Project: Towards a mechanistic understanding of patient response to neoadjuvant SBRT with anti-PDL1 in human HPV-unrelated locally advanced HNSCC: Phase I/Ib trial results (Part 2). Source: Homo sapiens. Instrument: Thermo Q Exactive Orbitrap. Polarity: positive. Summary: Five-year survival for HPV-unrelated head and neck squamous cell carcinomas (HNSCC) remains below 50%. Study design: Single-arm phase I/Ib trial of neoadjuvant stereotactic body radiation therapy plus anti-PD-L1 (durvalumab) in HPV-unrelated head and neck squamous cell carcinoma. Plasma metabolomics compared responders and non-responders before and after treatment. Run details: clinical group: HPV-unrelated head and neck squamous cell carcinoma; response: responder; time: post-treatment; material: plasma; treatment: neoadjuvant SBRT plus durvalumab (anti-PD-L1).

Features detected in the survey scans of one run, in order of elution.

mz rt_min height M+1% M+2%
399.141 1.92 2.3e5 - -
729.590 1.92 2.2e5 39 -
183.078 1.92 2.1e5 - -
69.070 1.92 2.0e5 - -
811.668 1.92 1.9e5 - -
410.101 1.92 1.6e5 - -
415.104 1.92 1.6e5 - -
367.193 1.92 1.6e5 - -
325.164 1.92 1.6e5 - -
69.069 1.92 1.5e5 - -
225.160 1.92 1.2e5 - -
422.099 1.92 1.1e5 - -
458.131 1.92 1.1e5 - -
132.056 1.92 7.8e4 - -
757.621 1.92 6.0e4 - -
834.599 1.92 5.2e4 - -
291.180 1.92 3.7e5 - -
368.279 1.92 3.5e5 - -
142.123 1.92 3.0e5 - -
731.605 1.92 2.2e5 - -
372.201 1.92 1.9e5 - -
190.086 1.92 1.7e5 - -
257.226 1.92 1.6e5 - -
388.305 1.92 1.0e5 - -
356.279 1.92 9.7e4 - -
113.517 1.92 8.6e4 - -
131.962 1.92 7.9e4 - -
756.553 1.92 6.3e4 - -
732.553 1.92 5.5e4 - -
453.082 1.92 4.8e4 - -
181.122 1.92 4.0e4 - -
904.514 1.93 7.0e4 - -
129.958 1.93 6.7e4 - -
344.279 1.93 5.0e5 20 -
171.149 1.93 4.9e5 - -
226.180 1.93 4.7e5 8 -
466.315 1.93 3.7e5 28 -
244.190 1.93 3.6e5 - -
806.569 1.93 3.1e5 - -
381.166 1.93 2.3e5 - -
129.127 1.93 1.8e5 - -
255.206 1.93 1.7e5 - -
160.996 1.93 1.6e5 - -
812.613 1.93 1.4e5 38 -
155.107 1.93 1.1e5 - -
734.568 1.93 1.1e5 - -
483.342 1.93 8.5e4 - -
243.159 1.93 7.9e4 - -
98.079 1.93 7.8e4 - -
137.096 1.93 7.7e4 - -
742.573 1.93 6.1e4 - -
814.687 1.93 6.1e4 - -
768.589 1.93 6.0e4 - -
398.181 1.93 5.2e4 - -
186.987 1.93 4.6e4 - -
808.583 1.94 3.7e5 53 -
158.998 1.94 3.4e5 - -
810.599 1.94 2.9e5 - -
689.558 1.94 1.6e5 - -
812.671 1.94 9.1e4 - -
787.665 1.94 7.3e4 - -
408.248 1.94 7.0e4 - -
235.132 1.94 5.5e4 - -
744.553 1.94 5.2e4 - -
310.154 1.94 4.2e4 - -
219.976 1.94 3.6e4 - -
588.235 1.94 3.1e4 - -
536.270 1.94 4.7e5 33 -
239.117 1.94 4.3e5 14 -
541.225 1.94 2.6e5 - -
544.337 1.94 2.1e5 29 -
759.635 1.94 9.1e4 - -
392.227 1.94 7.5e4 - -
289.640 1.94 6.2e4 - -
804.551 1.94 6.0e4 - -
229.143 1.94 5.7e4 - -
537.807 1.94 5.1e4 - -
254.247 1.94 3.6e4 - -
832.583 1.94 3.0e4 - -
370.295 1.95 4.4e5 22 -
269.258 1.95 3.5e5 15 -
519.243 1.95 1.7e5 - -
475.146 1.95 1.4e5 - -
914.559 1.95 1.3e5 48 -
936.540 1.95 8.5e4 - -
805.553 1.95 5.4e4 - -
135.117 1.95 3.8e4 - -
338.341 1.95 3.5e4 - -
124.956 1.95 3.3e4 - -
227.200 1.95 3.2e4 - -
768.553 1.95 3.2e4 - -
273.169 1.96 2.3e5 - -
302.305 1.96 9.6e4 - -
170.089 1.96 7.5e4 - -
129.054 1.96 7.5e4 - -
256.190 1.96 6.9e4 - -
238.575 1.96 6.4e4 - -
275.148 1.96 5.9e4 - -
83.038 1.96 2.2e4 - -
240.232 1.96 2.0e4 - -
98.096 1.96 1.9e4 - -
257.174 1.97 2.4e5 - -
275.184 1.97 2.2e5 - -
186.131 1.97 1.3e5 - -
223.096 1.97 1.2e5 - -
214.180 1.97 4.5e4 - -
297.167 1.97 3.4e4 - -
79.042 1.97 2.9e4 - -
760.640 1.97 2.5e4 - -
343.295 1.97 1.7e5 15 -
181.086 1.97 1.0e5 - -
177.951 1.97 1.9e4 - -
422.326 1.98 2.6e4 - -
209.153 1.98 2.4e4 - -
227.164 1.98 2.3e4 - -
408.747 1.98 9.7e3 - -
365.159 1.99 1.3e5 18 -
372.310 1.99 6.2e4 - -
480.344 2.00 2.5e5 22 -
331.247 2.00 2.4e5 22 -
398.326 2.00 1.6e5 - -
295.226 2.00 1.6e5 17 -
156.138 2.00 1.5e5 - -
258.279 2.00 1.2e5 - -
592.332 2.00 9.2e4 - -
76.039 2.00 8.6e4 - -
74.096 2.00 6.4e4 - -
768.588 2.00 5.6e4 - -
772.584 2.00 5.5e4 - -
86.096 2.00 4.9e4 - -
277.128 2.00 4.8e4 - -
494.295 2.00 4.8e4 - -
132.035 2.00 4.5e4 - -
85.067 2.00 4.2e4 - -
352.792 2.00 3.5e4 - -
792.589 2.00 3.5e4 - -
125.096 2.00 3.4e4 - -
197.165 2.00 3.3e4 - -
145.022 2.00 3.0e4 - -
795.608 2.00 2.8e4 - -
401.263 2.00 2.7e4 - -
478.329 2.00 2.7e4 - -
83.078 2.00 2.6e4 - -
144.934 2.00 2.4e4 - -
757.556 2.00 2.4e4 - -
83.040 2.00 2.2e4 - -
144.924 2.00 2.0e4 - -
770.602 2.00 1.9e4 - -
282.278 2.00 1.8e4 - -
102.055 2.00 1.7e4 - -
837.618 2.00 1.4e4 - -
391.283 2.00 1.3e4 - -
420.747 2.00 1.1e4 - -
403.232 2.01 7.1e4 28 -
420.258 2.01 5.4e4 - -
353.229 2.01 3.6e4 - -
448.341 2.01 3.5e4 - -
268.154 2.01 1.6e4 - -
424.341 2.01 3.0e5 26 -
313.237 2.01 2.4e5 20 -
84.057 2.01 2.1e5 5 -
272.258 2.01 4.3e4 - -
163.112 2.01 2.5e4 - -
771.608 2.01 6.2e3 - -
447.258 2.02 4.4e5 26 -
469.240 2.02 2.6e5 23 -
429.247 2.02 7.0e4 34 -
492.316 2.02 4.7e4 - -
256.299 2.02 4.2e4 - -
767.576 2.02 1.9e4 - -
809.650 2.02 1.7e4 - -
716.521 2.02 1.1e4 - -
622.342 2.03 1.5e5 39 -
627.298 2.03 9.5e4 - -
587.305 2.03 2.9e4 - -
548.370 2.03 2.1e4 - -
136.022 2.03 1.9e4 - -
283.238 2.03 1.4e4 - -
815.692 2.03 1.1e4 - -
745.592 2.03 1.1e4 - -
597.287 2.03 4.2e5 33 -
228.195 2.03 4.0e5 12 -
450.357 2.03 2.8e4 - -
250.177 2.03 2.7e4 - -
211.169 2.03 2.2e4 - -
769.557 2.03 1.8e4 - -
733.612 2.03 1.3e4 - -
788.670 2.03 1.2e4 - -
718.595 2.03 9.1e3 - -
103.094 2.03 8.6e3 - -
575.305 2.04 4.7e5 32 7
400.341 2.04 1.4e5 26 -
373.273 2.04 2.1e4 - -
233.110 2.04 1.7e4 - -
835.603 2.04 1.4e4 - -
506.359 2.04 1.1e4 - -
332.331 2.04 9.6e4 - -
450.321 2.04 5.4e4 - -
432.310 2.04 3.9e4 - -
279.093 2.05 3.3e4 - -
